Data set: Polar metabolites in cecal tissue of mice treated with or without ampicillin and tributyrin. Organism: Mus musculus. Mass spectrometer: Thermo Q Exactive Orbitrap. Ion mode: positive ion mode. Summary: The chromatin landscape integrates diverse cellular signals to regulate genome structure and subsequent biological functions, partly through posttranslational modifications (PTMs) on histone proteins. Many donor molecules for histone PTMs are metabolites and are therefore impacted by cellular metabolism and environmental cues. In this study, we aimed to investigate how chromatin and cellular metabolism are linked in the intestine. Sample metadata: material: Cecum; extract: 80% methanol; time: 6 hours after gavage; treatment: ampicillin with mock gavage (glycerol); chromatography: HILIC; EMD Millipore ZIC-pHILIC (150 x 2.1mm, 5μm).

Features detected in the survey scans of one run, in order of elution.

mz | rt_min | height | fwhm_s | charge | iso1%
227.016 | 17.86 | 5.1e4 | 14 | - | -
88.050 | 17.86 | 4.9e4 | 131 | - | -
192.062 | 17.86 | 4.7e4 | 72 | - | -
153.033 | 17.86 | 4.4e4 | 81 | - | -
655.169 | 17.86 | 4.7e4 | 14 | 1 | 35
72.989 | 17.89 | 1.2e5 | 14 | - | -
114.077 | 17.89 | 4.8e4 | 37 | - | -
236.113 | 17.89 | 4.2e4 | 109 | - | -
746.098 | 17.89 | 1.3e5 | 16 | 1 | 29
291.082 | 17.92 | 7.5e4 | 14 | - | -
313.064 | 17.92 | 4.4e4 | 16 | - | -
537.099 | 17.93 | 2.9e5 | 16 | 2 | 43
645.131 | 17.96 | 6.5e4 | 16 | 1 | 26
191.139 | 17.99 | 5.3e5 | 23 | 1 | 11
104.107 | 17.99 | 3.8e5 | 83 | - | -
151.035 | 17.99 | 3.3e5 | 131 | - | -
249.072 | 17.99 | 9.3e4 | 16 | - | -
64.016 | 17.99 | 8.7e4 | 79 | - | -
329.038 | 17.99 | 7.0e4 | 18 | - | -
128.953 | 17.99 | 4.6e4 | 14 | - | -
399.144 | 17.99 | 4.2e4 | 52 | - | -
130.086 | 18.02 | 2.8e5 | 87 | 1 | 8
106.086 | 18.02 | 2.4e5 | 573 | - | -
271.143 | 18.02 | 2.3e5 | 40 | - | -
158.922 | 18.02 | 2.1e5 | 66 | - | -
61.053 | 18.02 | 1.3e5 | 48 | - | -
167.013 | 18.02 | 1.2e5 | 79 | - | -
180.904 | 18.02 | 6.7e4 | 29 | - | -
284.197 | 18.02 | 5.5e4 | 8 | - | -
330.093 | 18.02 | 4.4e4 | 16 | - | -
100.075 | 18.05 | 4.5e5 | 16 | - | -
119.089 | 18.05 | 2.2e5 | 610 | - | -
372.216 | 18.05 | 8.8e4 | 15 | - | -
144.927 | 18.05 | 6.1e4 | 29 | - | -
196.878 | 18.05 | 5.3e4 | 19 | - | -
340.081 | 18.05 | 5.2e4 | 14 | - | -
105.074 | 18.08 | 2.7e5 | 15 | - | -
297.996 | 18.08 | 4.9e4 | 17 | - | -
175.144 | 18.12 | 3.3e5 | 19 | 1 | 14
657.122 | 18.12 | 1.5e5 | 11 | 1 | 24
493.200 | 18.12 | 1.2e5 | 13 | 1 | 25
682.306 | 18.12 | 4.4e4 | 11 | 1 | 31
86.908 | 18.15 | 6.2e5 | 25 | - | -
144.102 | 18.15 | 6.1e5 | 21 | 1 | 7
295.999 | 18.15 | 1.2e5 | 15 | - | -
695.078 | 18.15 | 9.4e4 | 11 | 1 | 25
444.031 | 18.15 | 7.8e4 | 13 | - | -
515.208 | 18.15 | 4.8e4 | 17 | 1 | 26
733.104 | 18.15 | 4.3e4 | 9 | 1 | 39
100.075 | 18.18 | 4.8e5 | 9 | - | -
72.988 | 18.18 | 1.6e5 | 19 | - | -
162.126 | 18.18 | 4.1e4 | 23 | - | -
673.097 | 18.18 | 3.5e5 | 13 | 1 | 23
697.061 | 18.18 | 1.2e5 | 9 | 1 | 31
453.208 | 18.18 | 8.7e4 | 11 | - | -
824.246 | 18.18 | 4.8e4 | 9 | 1 | 35
462.194 | 18.18 | 4.2e4 | 9 | - | -
346.047 | 18.21 | 7.5e4 | 13 | - | -
711.052 | 18.25 | 2.4e5 | 11 | 1 | 30
787.043 | 18.25 | 5.2e4 | 15 | 1 | 35
308.081 | 18.27 | 3.7e5 | 15 | 2 | 28
277.095 | 18.27 | 2.4e5 | 19 | - | -
657.148 | 18.28 | 4.7e5 | 13 | 1 | 27
484.116 | 18.28 | 4.4e5 | 15 | 1 | 19
749.008 | 18.28 | 9.2e4 | 9 | 1 | 34
538.127 | 18.28 | 6.6e4 | 15 | 1 | 25
550.126 | 18.28 | 4.3e4 | 17 | 1 | 25
209.069 | 18.30 | 2.9e5 | 13 | 1 | 10
174.896 | 18.30 | 9.9e4 | 75 | - | -
764.981 | 18.31 | 2.4e5 | 11 | 1 | 35
862.956 | 18.31 | 6.1e4 | 9 | - | -
786.964 | 18.31 | 4.9e4 | 11 | - | -
695.104 | 18.31 | 4.9e4 | 15 | 1 | 30
199.084 | 18.33 | 9.0e4 | 13 | - | -
212.852 | 18.33 | 8.6e4 | 11 | - | -
222.029 | 18.33 | 7.6e4 | 11 | - | -
802.937 | 18.34 | 1.6e5 | 12 | 1 | 38
120.065 | 18.37 | 1.3e5 | 528 | - | -
556.137 | 18.37 | 2.0e5 | 15 | 1 | 23
547.130 | 18.37 | 9.4e4 | 8 | - | -
232.040 | 18.40 | 2.2e5 | 41 | - | -
278.572 | 18.43 | 6.7e4 | 15 | - | -
139.098 | 18.46 | 1.8e5 | 56 | - | -
74.096 | 18.50 | 5.5e5 | 345 | - | -
146.165 | 18.50 | 1.6e5 | 529 | - | -
212.842 | 18.50 | 1.1e5 | 18 | - | -
174.886 | 18.50 | 1.0e5 | 18 | - | -
676.656 | 18.57 | 5.9e4 | 25 | 1 | 11
476.744 | 18.57 | 5.6e4 | 27 | - | -
90.055 | 18.59 | 5.3e5 | 8 | 1 | 4
514.700 | 18.60 | 5.6e4 | 25 | 1 | 5
638.700 | 18.60 | 5.0e4 | 25 | - | -
133.097 | 18.63 | 5.5e5 | 29 | - | -
115.086 | 18.63 | 1.4e5 | 29 | - | -
260.836 | 18.63 | 9.8e4 | 24 | - | -
576.700 | 18.63 | 7.4e4 | 25 | - | -
138.919 | 18.66 | 3.0e5 | 23 | - | -
79.990 | 18.66 | 2.8e5 | 31 | - | -
276.831 | 18.66 | 2.3e5 | 24 | - | -
314.787 | 18.66 | 1.2e5 | 24 | - | -
376.787 | 18.66 | 9.6e4 | 24 | - | -
180.871 | 18.66 | 8.3e4 | 23 | - | -
278.829 | 18.66 | 7.2e4 | 22 | - | -
152.022 | 18.66 | 6.6e4 | 41 | - | -
156.042 | 18.66 | 6.4e4 | 37 | - | -
262.852 | 18.66 | 5.8e4 | 18 | - | -
316.785 | 18.66 | 4.6e4 | 25 | - | -
232.842 | 18.69 | 3.1e5 | 22 | - | -
332.162 | 18.69 | 1.1e5 | 48 | - | -
334.012 | 18.69 | 9.8e4 | 33 | - | -
234.840 | 18.69 | 8.8e4 | 20 | - | -
98.926 | 18.69 | 7.7e4 | 23 | - | -
268.946 | 18.69 | 5.4e4 | 16 | - | -
58.065 | 18.69 | 5.1e4 | 8 | - | -
338.832 | 18.69 | 4.4e4 | 24 | - | -
140.917 | 18.72 | 4.3e4 | 25 | - | -
90.055 | 18.79 | 5.4e5 | 16 | - | -
243.980 | 18.79 | 1.7e5 | 33 | - | -
198.923 | 18.79 | 7.3e4 | 33 | - | -
210.089 | 18.79 | 6.0e4 | 39 | - | -
246.878 | 18.79 | 5.9e4 | 14 | - | -
300.829 | 18.79 | 4.6e4 | 12 | - | -
216.868 | 18.82 | 2.6e5 | 12 | - | -
122.945 | 18.82 | 1.1e5 | 8 | - | -
244.863 | 18.82 | 1.0e5 | 12 | - | -
260.857 | 18.82 | 9.2e4 | 12 | - | -
298.813 | 18.82 | 7.5e4 | 14 | - | -
218.866 | 18.82 | 6.4e4 | 12 | - | -
190.912 | 18.82 | 5.7e4 | 14 | - | -
100.075 | 18.85 | 5.1e5 | 54 | - | -
282.839 | 18.85 | 9.2e4 | 12 | - | -
284.855 | 18.85 | 4.9e4 | 10 | - | -
200.894 | 18.89 | 3.6e5 | 12 | - | -
80.954 | 18.89 | 2.6e5 | 18 | - | -
228.889 | 18.89 | 1.3e5 | 12 | - | -
230.904 | 18.89 | 9.3e4 | 14 | - | -
202.892 | 18.89 | 6.1e4 | 12 | - | -
106.950 | 18.92 | 2.2e5 | 17 | - | -
266.865 | 18.92 | 1.4e5 | 14 | - | -
268.881 | 18.92 | 8.2e4 | 12 | - | -
244.884 | 18.92 | 5.1e4 | 10 | - | -
296.876 | 18.92 | 4.5e4 | 14 | - | -
328.866 | 18.92 | 4.3e4 | 12 | - | -
184.920 | 18.98 | 6.0e5 | 16 | - | -
250.891 | 18.98 | 3.0e5 | 14 | - | -
214.930 | 18.98 | 2.2e5 | 16 | - | -
212.915 | 18.98 | 2.1e5 | 16 | - | -
280.902 | 18.98 | 1.0e5 | 15 | - | -
228.910 | 18.98 | 8.0e4 | 14 | - | -
290.884 | 18.98 | 6.4e4 | 14 | - | -
318.879 | 18.98 | 5.7e4 | 15 | - | -
186.918 | 18.98 | 5.7e4 | 12 | - | -
174.938 | 18.98 | 5.0e4 | 16 | - | -
252.907 | 19.02 | 1.7e5 | 15 | - | -
158.165 | 19.02 | 1.2e5 | 41 | - | -
242.925 | 19.02 | 8.3e4 | 16 | - | -
312.892 | 19.02 | 8.2e4 | 15 | - | -
334.874 | 19.02 | 7.1e4 | 14 | - | -
268.902 | 19.02 | 5.9e4 | 14 | - | -
228.006 | 19.05 | 7.0e4 | 12 | - | -
318.038 | 19.05 | 4.3e4 | 13 | - | -
106.971 | 19.08 | 4.1e5 | 23 | - | -
72.989 | 19.08 | 1.8e5 | 12 | - | -
130.958 | 19.08 | 9.3e4 | 21 | - | -
58.065 | 19.08 | 6.0e4 | 23 | - | -
302.905 | 19.11 | 1.7e5 | 17 | - | -
212.936 | 19.11 | 1.5e5 | 21 | - | -
304.921 | 19.11 | 9.5e4 | 15 | - | -
280.923 | 19.11 | 6.4e4 | 19 | - | -
340.882 | 19.11 | 4.6e4 | 15 | - | -
136.048 | 19.11 | 4.2e4 | 25 | - | -
236.933 | 19.14 | 5.5e5 | 17 | - | -
158.964 | 19.14 | 5.4e5 | 21 | - | -
264.928 | 19.14 | 3.6e5 | 17 | - | -
296.918 | 19.14 | 3.5e5 | 17 | - | -
226.951 | 19.14 | 2.6e5 | 21 | - | -
105.042 | 19.14 | 2.5e5 | 31 | - | -
318.900 | 19.14 | 2.3e5 | 19 | - | -
132.003 | 19.14 | 1.8e5 | 25 | - | -
274.910 | 19.14 | 1.8e5 | 19 | - | -
252.928 | 19.14 | 1.7e5 | 19 | - | -
332.915 | 19.14 | 9.4e4 | 17 | - | -
380.900 | 19.14 | 6.8e4 | 29 | - | -
149.117 | 19.14 | 5.7e4 | 88 | - | -
169.980 | 19.14 | 4.4e4 | 17 | - | -
548.865 | 19.15 | 4.3e4 | 31 | 1 | 9
191.076 | 19.18 | 1.9e5 | 17 | - | -
261.121 | 19.18 | 7.5e4 | 37 | - | -
302.064 | 19.18 | 7.2e4 | 15 | - | -
104.008 | 19.18 | 6.2e4 | 27 | - | -
212.033 | 19.18 | 5.6e4 | 15 | - | -
231.069 | 19.18 | 4.4e4 | 13 | - | -
446.846 | 19.18 | 8.0e4 | 31 | - | -
486.864 | 19.18 | 7.3e4 | 33 | 1 | 7
570.847 | 19.18 | 6.9e4 | 31 | - | -
508.846 | 19.18 | 5.1e4 | 31 | 1 | 7
632.847 | 19.18 | 4.3e4 | 31 | 1 | 11
716.830 | 19.18 | 4.1e4 | 29 | - | -
84.081 | 19.21 | 6.1e5 | 19 | 1 | 6
169.095 | 19.21 | 2.4e5 | 15 | - | -
139.098 | 19.21 | 1.8e5 | 124 | - | -
191.102 | 19.21 | 1.8e5 | 25 | - | -
216.066 | 19.21 | 6.3e4 | 31 | - | -
148.110 | 19.21 | 4.9e4 | 19 | - | -
259.064 | 19.21 | 4.4e4 | 19 | - | -
654.829 | 19.21 | 6.1e4 | 27 | - | -
155.127 | 19.24 | 4.8e5 | 17 | - | -
129.102 | 19.24 | 9.4e4 | 23 | - | -
101.107 | 19.24 | 9.0e4 | 90 | - | -
137.103 | 19.24 | 8.5e4 | 17 | - | -
316.188 | 19.24 | 6.0e4 | 29 | - | -
72.081 | 19.27 | 2.3e5 | 25 | - | -
676.811 | 19.28 | 4.9e4 | 27 | - | -
189.134 | 19.30 | 2.0e5 | 19 | - | -
70.065 | 19.34 | 1.2e5 | 21 | - | -
156.063 | 19.34 | 5.1e4 | 29 | - | -
100.075 | 19.37 | 5.0e5 | 14 | - | -
144.982 | 19.37 | 2.9e5 | 72 | - | -
592.829 | 19.38 | 5.6e4 | 27 | - | -
90.055 | 19.50 | 5.2e5 | 37 | - | -
72.989 | 19.50 | 2.0e5 | 10 | - | -
130.097 | 19.50 | 9.8e4 | 31 | - | -
166.046 | 19.50 | 4.5e4 | 364 | - | -
70.065 | 19.53 | 1.9e5 | 16 | - | -
176.116 | 19.56 | 4.8e5 | 29 | - | -
184.130 | 19.56 | 6.5e4 | 27 | - | -
219.109 | 19.60 | 2.1e5 | 23 | - | -
219.083 | 19.60 | 1.4e5 | 20 | - | -
197.101 | 19.63 | 2.0e5 | 33 | - | -
386.206 | 19.66 | 2.4e5 | 22 | 1 | 16
184.124 | 19.66 | 1.8e5 | 31 | - | -
60.056 | 19.66 | 1.3e5 | 44 | - | -
218.186 | 19.66 | 6.2e4 | 41 | - | -
250.891 | 19.66 | 5.9e4 | 51 | - | -
128.070 | 19.69 | 1.5e5 | 207 | - | -
252.163 | 19.69 | 1.3e5 | 20 | 2 | 33
158.092 | 19.69 | 7.9e4 | 31 | - | -
349.230 | 19.69 | 7.7e4 | 16 | - | -
142.948 | 19.73 | 2.1e5 | 16 | - | -
58.065 | 19.73 | 6.0e4 | 6 | - | -
308.091 | 19.73 | 5.2e4 | 57 | - | -
104.107 | 19.76 | 3.4e5 | 115 | - | -
74.060 | 19.76 | 2.2e5 | 168 | - | -
164.930 | 19.76 | 2.0e5 | 151 | - | -
213.075 | 19.76 | 8.7e4 | 22 | - | -
109.076 | 19.76 | 5.2e4 | 661 | - | -
325.160 | 19.79 | 4.9e4 | 22 | - | -
144.927 | 19.83 | 4.1e5 | 278 | - | -
150.112 | 19.83 | 1.3e5 | 577 | - | -
186.912 | 19.83 | 4.2e4 | 69 | - | -
72.990 | 19.86 | 1.2e5 | 14 | - | -
118.061 | 19.92 | 4.6e4 | 32 | - | -
184.920 | 19.96 | 8.5e4 | 123 | - | -
142.948 | 20.02 | 2.7e5 | 151 | - | -
89.107 | 20.29 | 5.4e5 | 54 | - | -
180.904 | 20.32 | 1.2e5 | 177 | - | -
72.990 | 20.55 | 9.5e4 | 24 | - | -
158.922 | 20.69 | 9.4e4 | 265 | - | -
89.107 | 20.72 | 4.9e5 | 32 | - | -
100.075 | 20.92 | 5.1e5 | 131 | - | -
126.055 | 20.95 | 5.7e4 | 228 | - | -
72.990 | 20.99 | 9.0e4 | 48 | - | -
58.065 | 21.05 | 5.7e4 | 22 | - | -
74.060 | 21.52 | 2.2e5 | 151 | - | -
104.107 | 21.88 | 2.8e5 | 62 | 1 | 6
58.065 | 22.11 | 6.3e4 | 76 | - | -
72.990 | 22.21 | 8.9e4 | 14 | - | -
72.990 | 22.51 | 1.0e5 | 36 | - | -
104.107 | 22.61 | 2.5e5 | 44 | - | -
142.948 | 22.65 | 1.8e5 | 175 | - | -
72.991 | 22.65 | 8.6e4 | 8 | - | -
189.173 | 22.65 | 6.7e4 | 50 | - | -
58.065 | 22.65 | 6.2e4 | 10 | - | -
171.149 | 22.68 | 1.7e5 | 66 | 1 | 10
232.165 | 22.68 | 8.8e4 | 40 | - | -
58.065 | 22.78 | 5.9e4 | 10 | - | -
58.065 | 22.91 | 5.8e4 | 6 | - | -
72.990 | 22.94 | 1.0e5 | 20 | - | -
126.055 | 23.18 | 5.2e4 | 22 | - | -
100.039 | 23.37 | 9.9e4 | 476 | - | -
153.033 | 23.37 | 9.7e4 | 391 | - | -
256.165 | 23.37 | 6.7e4 | 450 | - | -
97.076 | 23.37 | 6.5e4 | 511 | - | -
128.070 | 23.51 | 1.2e5 | 249 | - | -
209.069 | 23.51 | 5.0e4 | 155 | - | -
72.991 | 23.54 | 1.0e5 | 30 | - | -
158.081 | 23.67 | 5.4e4 | 468 | - | -
58.065 | 23.81 | 5.6e4 | 12 | - | -
174.112 | 23.84 | 5.4e4 | 475 | - | -
126.055 | 23.91 | 5.7e4 | 58 | - | -
123.040 | 23.91 | 4.6e4 | 341 | - | -
215.164 | 23.91 | 4.2e4 | 287 | - | -
169.046 | 24.30 | 6.8e4 | 394 | - | -
72.991 | 24.34 | 9.4e4 | 42 | - | -
151.035 | 24.44 | 5.9e5 | 426 | - | -
167.093 | 24.44 | 3.1e5 | 68 | - | -
124.039 | 24.44 | 1.3e5 | 809 | - | -
58.065 | 24.47 | 6.2e4 | 20 | - | -
134.081 | 24.57 | 6.2e5 | 482 | - | -
250.051 | 24.57 | 3.8e5 | 432 | 1 | 9
84.055 | 24.57 | 1.9e5 | 464 | - | -
72.992 | 24.57 | 7.2e4 | 8 | - | -
194.084 | 24.60 | 3.8e5 | 460 | - | -
141.091 | 24.60 | 4.6e4 | 492 | - | -
167.013 | 24.64 | 2.0e5 | 391 | - | -
192.062 | 24.64 | 8.0e4 | 426 | - | -
152.036 | 24.67 | 8.2e4 | 379 | - | -
72.991 | 24.90 | 1.0e5 | 16 | - | -
58.065 | 24.94 | 5.5e4 | 18 | - | -
139.050 | 25.04 | 4.4e4 | 511 | - | -
89.115 | 25.13 | 6.1e4 | 363 | - | -
131.081 | 25.13 | 4.6e4 | 504 | - | -
204.159 | 25.20 | 6.0e4 | 269 | - | -
110.008 | 25.20 | 4.8e4 | 329 | - | -
72.992 | 25.30 | 7.8e4 | 26 | - | -
125.986 | 25.30 | 6.6e4 | 339 | - | -
74.060 | 25.60 | 2.3e5 | 267 | - | -
143.040 | 25.60 | 8.5e4 | 249 | - | -
126.077 | 25.60 | 7.1e4 | 460 | - | -
230.175 | 25.60 | 4.2e4 | 456 | - | -
79.021 | 25.63 | 4.7e5 | 530 | - | -
117.066 | 25.63 | 6.2e4 | 491 | - | -
126.055 | 25.67 | 5.9e4 | 253 | - | -
135.101 | 25.77 | 3.4e5 | 639 | - | -
236.113 | 25.80 | 7.2e4 | 263 | - | -
119.039 | 25.83 | 8.7e4 | 231 | - | -
101.115 | 25.87 | 1.1e5 | 635 | - | -
140.971 | 26.00 | 5.2e4 | 313 | - | -
187.133 | 26.07 | 9.8e4 | 391 | - | -
110.060 | 26.07 | 6.2e4 | 491 | - | -
103.050 | 26.07 | 4.5e4 | 305 | - | -
171.102 | 26.23 | 6.2e4 | 349 | - | -
75.100 | 26.23 | 4.8e4 | 452 | - | -
172.097 | 26.37 | 5.2e4 | 460 | - | -
96.044 | 26.43 | 8.4e4 | 742 | - | -
58.065 | 26.50 | 6.5e4 | 88 | - | -
100.050 | 26.53 | 1.1e5 | 525 | - | -
197.017 | 26.53 | 5.8e4 | 197 | - | -
232.040 | 26.53 | 4.4e4 | 257 | - | -
144.048 | 26.63 | 1.7e5 | 462 | - | -
72.991 | 26.66 | 9.7e4 | 24 | - | -
83.085 | 26.70 | 7.4e4 | 727 | - | -
116.143 | 26.70 | 5.8e4 | 438 | - | -
168.123 | 26.73 | 4.5e4 | 299 | - | -
332.162 | 26.90 | 7.1e4 | 22 | - | -
149.023 | 26.90 | 5.6e4 | 28 | - | -
163.133 | 26.93 | 4.4e5 | 275 | 1 | 10
278.211 | 26.93 | 2.6e5 | 14 | 1 | 19
222.149 | 26.93 | 1.2e5 | 12 | - | -
200.164 | 26.93 | 9.4e4 | 22 | - | -
72.991 | 26.93 | 8.9e4 | 10 | - | -
290.269 | 26.93 | 8.6e4 | 16 | - | -
107.070 | 26.93 | 8.1e4 | 146 | - | -
89.060 | 26.93 | 6.9e4 | 619 | - | -
173.117 | 26.93 | 6.6e4 | 446 | - | -
220.133 | 26.93 | 6.0e4 | 16 | - | -
186.149 | 26.93 | 5.6e4 | 74 | - | -
296.258 | 26.93 | 5.0e4 | 16 | - | -
279.159 | 26.93 | 4.6e4 | 18 | - | -
293.222 | 26.93 | 4.4e4 | 18 | - | -
180.159 | 26.93 | 4.4e4 | 323 | - | -
228.196 | 26.96 | 3.2e5 | 14 | 1 | 15
280.263 | 26.96 | 2.3e5 | 14 | 1 | 17
155.107 | 26.96 | 1.5e5 | 186 | - | -
226.180 | 26.96 | 9.1e4 | 110 | - | -
109.101 | 26.96 | 9.0e4 | 160 | - | -
214.180 | 26.96 | 6.8e4 | 20 | - | -
295.238 | 26.96 | 5.6e4 | 14 | - | -
212.164 | 26.96 | 5.1e4 | 36 | - | -
336.326 | 26.96 | 4.7e4 | 12 | - | -
352.321 | 26.96 | 4.7e4 | 12 | - | -
298.274 | 26.96 | 4.6e4 | 14 | - | -
95.085 | 26.96 | 4.5e4 | 341 | - | -
209.165 | 26.96 | 4.4e4 | 18 | - | -
282.279 | 27.00 | 2.4e5 | 14 | 1 | 17
208.169 | 27.00 | 9.0e4 | 12 | - | -
250.180 | 27.00 | 5.2e4 | 14 | - | -
310.310 | 27.00 | 5.1e4 | 14 | - | -
235.180 | 27.03 | 8.5e4 | 16 | - | -
256.263 | 27.03 | 8.0e4 | 16 | - | -
242.248 | 27.03 | 7.8e4 | 16 | - | -
168.138 | 27.03 | 5.2e4 | 22 | - | -
240.232 | 27.03 | 4.3e4 | 12 | - | -
226.216 | 27.03 | 4.2e4 | 18 | - | -
229.170 | 27.06 | 6.9e4 | 16 | - | -
193.133 | 27.06 | 5.9e4 | 44 | - | -
186.185 | 27.06 | 5.8e4 | 34 | - | -
263.212 | 27.06 | 5.1e4 | 14 | - | -
156.138 | 27.06 | 4.3e4 | 136 | - | -
237.196 | 27.06 | 4.3e4 | 20 | - | -
190.134 | 27.10 | 4.6e4 | 18 | - | -
663.453 | 27.10 | 3.2e5 | 18 | 1 | 47
680.480 | 27.10 | 1.8e5 | 20 | 1 | 48
701.409 | 27.10 | 5.3e4 | 18 | 1 | 48
72.991 | 27.16 | 7.3e4 | 20 | - | -
274.274 | 27.26 | 1.2e5 | 26 | 1 | 17
537.535 | 27.27 | 2.9e5 | 28 | 1 | 39
246.243 | 27.30 | 5.3e4 | 30 | - | -
72.992 | 27.30 | 4.7e4 | 8 | - | -
202.180 | 27.40 | 3.3e5 | 235 | 1 | 13
184.920 | 27.40 | 5.5e4 | 88 | - | -
228.232 | 27.46 | 4.6e4 | 70 | - | -
565.566 | 27.47 | 2.9e5 | 44 | 1 | 38
278.222 | 27.83 | 9.4e4 | 99 | - | -
151.035 | 27.83 | 4.7e4 | 32 | - | -
72.991 | 27.86 | 6.1e4 | 22 | - | -
593.597 | 27.94 | 5.6e4 | 76 | 1 | 45
72.992 | 28.23 | 6.2e4 | 24 | - | -
59.060 | 28.43 | 2.0e5 | 22 | - | -
72.992 | 28.52 | 5.8e4 | 6 | - | -
168.069 | 28.56 | 8.0e4 | 8 | - | -
59.060 | 28.76 | 1.7e5 | 8 | - | -
72.992 | 28.82 | 6.3e4 | 20 | - | -
72.992 | 29.51 | 6.5e4 | 49 | - | -
